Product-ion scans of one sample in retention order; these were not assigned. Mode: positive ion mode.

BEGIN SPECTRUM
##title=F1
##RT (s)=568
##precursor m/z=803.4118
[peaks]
* [86.097,88]
* [277.118,100]
* [390.202,25]
* [407.228,31]
END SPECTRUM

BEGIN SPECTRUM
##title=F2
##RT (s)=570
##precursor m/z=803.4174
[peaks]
* [86.096,98]
* [277.118,100]
* [390.202,38]
* [793.376,37]
* [794.898,28]
END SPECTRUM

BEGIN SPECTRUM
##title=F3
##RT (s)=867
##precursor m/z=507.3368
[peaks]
* [86.097,11]
* [104.107,100]
* [125.000,11]
* [184.073,37]
END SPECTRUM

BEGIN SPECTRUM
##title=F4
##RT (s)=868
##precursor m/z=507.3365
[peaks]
* [86.097,11]
* [104.107,100]
* [125.000,11]
* [184.073,39]
END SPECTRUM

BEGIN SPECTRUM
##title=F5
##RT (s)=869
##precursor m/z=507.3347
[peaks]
* [86.097,11]
* [104.107,100]
* [125.000,11]
* [184.073,37]
END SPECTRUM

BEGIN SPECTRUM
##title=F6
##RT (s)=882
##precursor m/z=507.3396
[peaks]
* [104.107,100]
* [124.999,11]
* [184.073,38]
END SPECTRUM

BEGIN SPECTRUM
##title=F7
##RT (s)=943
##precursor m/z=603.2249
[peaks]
* [104.108,4]
* [498.204,28]
* [527.208,22]
* [603.223,100]
END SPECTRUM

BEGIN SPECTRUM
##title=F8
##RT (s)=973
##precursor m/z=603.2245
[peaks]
* [482.212,4]
* [498.204,28]
* [527.207,19]
* [603.222,100]
END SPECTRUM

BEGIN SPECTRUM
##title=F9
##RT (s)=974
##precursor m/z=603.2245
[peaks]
* [482.210,4]
* [498.203,30]
* [527.207,20]
* [603.222,100]
END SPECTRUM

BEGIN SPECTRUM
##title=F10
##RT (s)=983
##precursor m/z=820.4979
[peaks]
* [111.044,6]
* [137.059,32]
* [184.073,48]
* [196.073,10]
* [231.174,14]
* [249.184,23]
* [277.179,100]
* [341.304,14]
* [351.216,7]
* [617.476,14]
* [635.486,11]
* [802.483,18]
* [820.493,47]
END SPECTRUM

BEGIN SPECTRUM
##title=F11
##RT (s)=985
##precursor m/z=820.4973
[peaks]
* [111.044,5]
* [137.059,38]
* [184.073,49]
* [196.073,8]
* [249.185,29]
* [277.180,100]
* [341.305,15]
* [351.217,7]
* [617.478,14]
* [635.487,10]
* [802.482,16]
* [820.494,47]
END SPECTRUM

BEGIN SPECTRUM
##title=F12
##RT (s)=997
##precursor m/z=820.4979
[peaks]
* [111.044,7]
* [137.059,32]
* [184.073,35]
* [196.074,8]
* [231.174,15]
* [249.184,24]
* [277.179,100]
* [341.306,12]
* [351.217,7]
* [617.477,15]
* [635.487,11]
* [802.486,15]
* [820.496,45]
END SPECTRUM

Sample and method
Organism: Orbicella faveolata
Mass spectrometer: impact II
Study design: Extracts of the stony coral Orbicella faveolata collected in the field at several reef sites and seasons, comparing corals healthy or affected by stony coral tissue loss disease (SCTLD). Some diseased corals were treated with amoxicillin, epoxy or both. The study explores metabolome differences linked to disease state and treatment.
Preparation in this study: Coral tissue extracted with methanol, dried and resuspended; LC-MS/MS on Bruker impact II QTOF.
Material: coral tissue extract
Setting: Sand
Health: SCTLD present
Time: Summer
Treatment: amoxicillin
Data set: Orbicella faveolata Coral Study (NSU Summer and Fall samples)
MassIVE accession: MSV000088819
